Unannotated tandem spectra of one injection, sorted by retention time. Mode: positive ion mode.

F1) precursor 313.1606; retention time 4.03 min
{"mz_array": [313.159,113.057,257.097,201.035,213.108,98.984,84.960,290.168,95.085,289.928,164.881,191.021,228.183,157.046,192.909,207.764,212.943,163.107,164.895],
 "intensity_array": [100,86,83,54,50,15,10,8,6,5,4,4,4,4,4,4,4,4,4]}

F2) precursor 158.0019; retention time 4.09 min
{"mz_array": [125.002,97.007,106.992,78.997,148.017,158.002,95.085,120.023,60.987],
 "intensity_array": [100,39,28,11,3,1,1,1,1]}

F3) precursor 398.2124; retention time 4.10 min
{"mz_array": [81.019,94.026,210.108,194.114,282.129,165.112,398.211,150.088,192.098,108.041,236.122,357.144,164.104,72.081,180.099,311.185,329.194,109.019,122.057,143.090,63.001],
 "intensity_array": [100,32,31,24,15,13,12,12,8,8,8,7,6,5,4,4,4,4,4,3,3]}

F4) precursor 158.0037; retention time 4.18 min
{"mz_array": [125.003,97.008,106.993,78.998,148.019,95.086,130.008,63.003,120.024,56.966,158.003,60.987],
 "intensity_array": [100,42,30,12,3,3,2,1,1,1,1,1]}

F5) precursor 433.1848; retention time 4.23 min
{"mz_array": [405.163,387.152,423.174,428.179,277.007,351.129,410.167,258.996,369.150,263.999],
 "intensity_array": [100,19,15,15,5,4,3,3,2,1]}

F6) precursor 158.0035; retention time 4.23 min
{"mz_array": [125.003,97.008,106.993,78.998,148.019,95.086,120.024,102.092,158.003,130.008],
 "intensity_array": [100,42,22,10,4,2,2,1,1,1]}

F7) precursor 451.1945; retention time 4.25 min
{"mz_array": [405.162,428.180,387.150,423.173,410.170,91.969,446.195,351.130,277.007],
 "intensity_array": [100,28,18,15,7,6,5,5,4]}

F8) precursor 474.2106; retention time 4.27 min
{"mz_array": [405.162,387.151,428.178,423.172,410.167,277.005,351.129,369.139,446.188,258.995],
 "intensity_array": [100,25,21,15,7,4,4,2,2,2]}

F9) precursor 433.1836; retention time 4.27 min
{"mz_array": [405.162,387.151,423.172,428.178,277.005,351.128,410.168,258.995,369.147,378.143,388.328],
 "intensity_array": [100,39,14,12,9,8,4,3,3,1,1]}

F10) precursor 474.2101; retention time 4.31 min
{"mz_array": [405.162,387.151,428.178,423.171,410.167,351.128,369.141,277.005,451.142,292.029,433.178,392.156],
 "intensity_array": [100,48,14,11,8,5,5,4,2,1,1,1]}

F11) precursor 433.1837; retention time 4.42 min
{"mz_array": [387.151,405.161,59.050,369.140,117.091,351.127,278.013,423.171,410.166,428.177,175.133,378.146,260.003,277.007,57.034,233.175,91.055,115.076,352.774,291.794,323.029,382.060,144.924],
 "intensity_array": [100,60,36,11,10,9,7,6,5,4,4,3,3,2,2,2,1,1,1,1,1,1,1]}

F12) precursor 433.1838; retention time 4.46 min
{"mz_array": [387.151,405.162,59.050,369.141,410.169,117.091,351.130,423.173,428.178,278.013,175.133,91.963,228.149,57.034,233.174,378.150,122.893,222.243,268.252,66.095,403.815,62.959],
 "intensity_array": [100,55,27,12,8,7,7,6,5,4,4,3,2,2,2,2,2,2,1,1,1,1]}

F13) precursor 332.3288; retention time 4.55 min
{"mz_array": [332.328,91.054,240.267,58.066],
 "intensity_array": [100,67,29,23]}

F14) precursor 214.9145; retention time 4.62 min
{"mz_array": [84.960,176.937,158.927,204.932,194.948,102.970,132.902,56.965,130.933,142.004,197.046,171.102,57.071,61.906,50.971],
 "intensity_array": [100,72,66,31,23,10,9,9,8,6,5,5,4,4,3]}

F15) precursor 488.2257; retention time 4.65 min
{"mz_array": [419.179,442.195,401.168,437.189,424.183,365.144,277.006,383.156,465.211,89.061,406.176,460.205,258.997],
 "intensity_array": [100,31,21,15,8,6,4,3,2,2,1,1,1]}

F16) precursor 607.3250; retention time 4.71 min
{"mz_array": [368.171,107.050,516.225,267.123,208.097,163.112,83.050,534.235,149.060,71.050,101.060,323.186,148.026,572.287,116.054,159.081,55.055,267.151,516.301,161.082,57.071,88.022,121.065,205.124,463.145,222.114,72.082,275.076,166.108,561.017,190.062,187.864,57.972],
 "intensity_array": [100,60,59,57,48,46,45,30,25,17,13,12,10,8,6,4,4,4,3,3,3,3,3,2,2,2,2,2,2,2,2,2,1]}

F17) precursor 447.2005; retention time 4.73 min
{"mz_array": [419.178,401.167,437.189,442.194,383.156,277.005,424.183,365.145,258.995,392.156,406.171],
 "intensity_array": [100,71,11,10,9,8,8,8,3,2,2]}

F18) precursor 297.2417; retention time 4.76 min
{"mz_array": [183.138,297.239,95.086,81.071,250.939,232.928,84.961,109.102,67.055,57.071,251.236,279.232,158.928,69.071,169.159,71.086,121.102,204.934,186.923,176.939,93.071,83.086,135.117,141.128,79.055,123.118,95.050,107.086,97.102,55.055,214.917,56.966,137.133,222.942,57.034,261.218],
 "intensity_array": [100,64,40,33,31,31,24,20,19,19,17,17,16,15,14,13,12,11,10,10,10,9,8,7,7,6,6,6,5,5,5,5,5,4,4,4]}

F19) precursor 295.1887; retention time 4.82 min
{"mz_array": [295.187,98.985,57.071,81.071,95.086,109.102,69.071,67.055,116.052,84.961,283.048],
 "intensity_array": [100,19,12,10,10,9,6,6,5,5,5]}

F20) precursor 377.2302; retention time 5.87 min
{"mz_array": [57.071,156.139,100.076,377.229],
 "intensity_array": [100,87,17,8]}

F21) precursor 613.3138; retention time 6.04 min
{"mz_array": [471.214,613.313,544.243,529.221,384.422],
 "intensity_array": [100,84,26,4,1]}

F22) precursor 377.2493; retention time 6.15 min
{"mz_array": [313.206,331.217,295.195,56.966,336.223,92.987,57.071,195.123,81.071,93.071,137.988,164.019,239.157],
 "intensity_array": [100,59,14,10,3,2,2,1,1,1,1,1,1]}

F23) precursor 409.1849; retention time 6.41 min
{"mz_array": [172.116,116.053,57.071,204.088,59.991,89.043,55.055,128.144,72.082],
 "intensity_array": [100,57,32,19,15,4,3,1,1]}

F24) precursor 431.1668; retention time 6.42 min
{"mz_array": [227.078,431.166,116.053,57.071,172.116,59.991,227.099,227.055,334.069,63.906],
 "intensity_array": [100,89,40,38,32,13,6,6,4,4]}

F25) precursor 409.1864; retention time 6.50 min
{"mz_array": [172.117,116.055,57.071,204.090,59.992,55.056,89.044,292.731,334.824,128.145,358.007,89.062,86.098],
 "intensity_array": [100,59,38,18,18,4,3,1,1,1,1,1,1]}

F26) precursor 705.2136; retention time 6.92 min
{"mz_array": [91.058,73.048,373.099,287.009,225.043,285.010,223.065,374.099,301.059,372.102,432.089,167.055,357.068,299.061,227.041,361.028,356.071,448.119,300.063,358.070,286.012,93.055,359.031,360.030,430.090,447.118,224.065,74.047,431.086,302.058,283.029,362.030,226.044,371.101,225.063,92.062],
 "intensity_array": [100,53,22,21,20,18,17,17,16,16,16,15,15,15,15,15,15,14,14,14,13,12,11,10,9,9,8,8,8,8,8,7,7,7,7,6]}

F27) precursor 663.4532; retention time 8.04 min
{"mz_array": [663.452,327.078,607.390,495.266,383.141,439.203,551.327,57.071,136.062,147.117,251.047,607.292,91.054,106.959,285.859,95.096,57.037],
 "intensity_array": [100,88,79,76,71,58,41,38,18,9,7,5,4,3,3,2,2]}

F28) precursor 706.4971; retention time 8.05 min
{"mz_array": [495.267,663.455,439.204,383.141,551.330,327.079,607.393,57.071,251.048,468.490,422.882],
 "intensity_array": [100,68,54,53,43,33,25,19,5,2,2]}

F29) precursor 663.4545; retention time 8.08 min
{"mz_array": [495.267,327.078,383.141,439.204,663.455,607.392,57.071,551.330,251.047,147.117,307.110,439.266,607.292,91.055,363.176,361.379],
 "intensity_array": [100,80,76,67,42,41,39,26,8,5,3,2,1,1,1,1]}

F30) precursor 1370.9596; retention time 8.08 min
{"mz_array": [495.267,663.455,708.511,439.203,551.330,383.140,607.392,327.078,664.452,496.271,440.207,665.464,569.839,255.293,560.032,552.333,345.082,254.197,230.006,107.065,99.855],
 "intensity_array": [100,95,79,78,64,52,38,29,13,11,8,7,7,6,6,6,5,5,5,5,5]}

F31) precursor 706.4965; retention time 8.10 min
{"mz_array": [663.455,495.267,383.141,439.204,327.079,607.392,551.329,57.071,147.117,91.971,108.853,341.779,329.269,519.936,425.158,324.254,409.492,73.069,54.056],
 "intensity_array": [100,77,43,42,32,30,30,19,2,2,2,2,2,2,2,2,1,1,1]}

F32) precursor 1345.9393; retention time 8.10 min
{"mz_array": [496.270,665.461,664.457,552.332,495.267,497.272,440.207,384.144,553.336,439.205,666.464,663.455,608.395,551.327,383.143,327.077,441.210,609.399,328.082,385.148,607.394,554.342,498.277,496.337,610.403,329.081,1035.065,113.043,320.921,100.967,316.270,546.202,124.829,125.957],
 "intensity_array": [100,90,90,60,56,53,50,41,37,35,35,33,31,30,28,25,23,22,17,14,13,12,11,7,6,5,5,5,5,4,4,4,4,4]}

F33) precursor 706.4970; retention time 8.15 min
{"mz_array": [495.267,663.455,439.204,383.142,551.329,327.079,607.393,57.071,251.048,307.111,540.451,543.144,50.942,67.055],
 "intensity_array": [100,86,52,47,41,36,28,21,3,3,2,1,1,1]}

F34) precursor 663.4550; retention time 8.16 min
{"mz_array": [495.267,663.455,607.392,439.204,327.079,383.141,551.330,57.070,251.047,147.116,307.109,298.368,136.061],
 "intensity_array": [100,60,60,56,45,41,34,20,6,2,2,1,1]}

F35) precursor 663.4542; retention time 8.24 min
{"mz_array": [495.266,663.452,607.391,327.078,439.203,383.141,551.328,57.071,251.046,147.117,136.062,91.055,307.110,430.243,468.525],
 "intensity_array": [100,74,62,59,56,49,35,26,5,4,3,2,1,1,1]}

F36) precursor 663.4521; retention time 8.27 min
{"mz_array": [495.265,663.450,607.390,439.202,327.077,551.327,383.140,57.071,136.061,251.046,147.117,455.173,656.231,656.372,307.106,126.143],
 "intensity_array": [100,60,53,52,39,35,33,17,4,3,2,1,1,1,1,1]}

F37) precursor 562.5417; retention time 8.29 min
{"mz_array": [195.123,89.061,133.086,562.541,177.112,118.873,217.228,548.596,246.043,60.052,61.928],
 "intensity_array": [100,51,40,25,11,7,7,7,7,6,5]}

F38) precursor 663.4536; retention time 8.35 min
{"mz_array": [495.265,327.078,663.452,439.202,607.391,383.140,57.071,551.330,251.047,136.062,519.747,170.796,589.992,248.161,176.212,380.683,54.052],
 "intensity_array": [100,73,72,65,59,58,34,32,8,5,4,3,3,3,3,3,2]}

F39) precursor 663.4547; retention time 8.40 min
{"mz_array": [495.267,327.079,383.141,439.204,663.452,607.392,551.327,57.071,251.048,655.036,499.723,590.718,291.954,147.117],
 "intensity_array": [100,67,67,63,60,49,34,33,5,5,4,4,4,4]}

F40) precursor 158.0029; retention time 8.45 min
{"mz_array": [125.003,97.008,106.992,78.998,148.019,95.086,120.024,158.003,60.987],
 "intensity_array": [100,38,29,12,3,2,1,1,1]}

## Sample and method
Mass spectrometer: LTQ Orbitrap
Study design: A library of pure natural compounds isolated from plants by a pharmaceutical company was analysed by LC-MS/MS to build reference spectra. Each run is a different standard; there is no experimental comparison.
Preparation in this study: Pure compounds in plates analysed by LC-MS/MS on an LTQ Orbitrap.
Material: pure plant-derived natural compounds
Method: LTQ Orbitrap, LC-MS/MS
Run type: standard
Data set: MSMS-Chooser-[PF076-STDS-01]
